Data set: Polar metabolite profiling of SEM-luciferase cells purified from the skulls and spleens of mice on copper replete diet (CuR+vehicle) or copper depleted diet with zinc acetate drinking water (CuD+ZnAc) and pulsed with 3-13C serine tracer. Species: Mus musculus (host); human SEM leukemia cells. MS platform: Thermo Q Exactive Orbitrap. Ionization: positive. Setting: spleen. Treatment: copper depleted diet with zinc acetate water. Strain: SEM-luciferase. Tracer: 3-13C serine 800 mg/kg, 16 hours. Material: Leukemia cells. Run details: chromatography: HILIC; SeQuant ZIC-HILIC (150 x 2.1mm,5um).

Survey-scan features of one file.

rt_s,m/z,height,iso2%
530,303.056,2.9e5,-
530,280.093,2.6e5,-
530,279.677,2.6e5,-
530,132.101,2.5e5,-
530,168.157,2.5e5,-
530,363.171,2.2e5,-
530,549.111,1.8e5,-
531,184.007,5.2e5,-
531,742.074,3.5e5,-
531,370.149,1.6e5,-
532,157.060,6.7e5,-
532,178.008,5.2e5,-
532,176.094,4.8e5,-
532,350.055,3.3e5,-
532,300.190,3.0e5,-
532,92.046,2.7e5,-
532,182.080,2.7e5,-
532,681.450,2.6e5,-
532,174.075,2.5e5,-
532,144.157,1.8e5,-
533,180.086,1.0e6,-
533,710.084,9.1e5,-
533,345.089,7.0e5,-
533,200.102,6.7e5,-
533,299.089,4.8e5,-
533,112.086,3.8e5,-
533,380.149,3.7e5,-
533,788.583,3.7e5,-
533,272.164,3.3e5,-
533,234.151,3.1e5,-
533,158.092,3.1e5,-
533,142.049,3.0e5,-
533,246.150,2.7e5,-
533,294.072,2.7e5,-
533,723.095,2.6e5,-
533,489.332,2.6e5,-
533,405.176,2.5e5,-
533,91.713,2.4e5,-
533,442.339,2.2e5,-
533,180.065,2.2e5,-
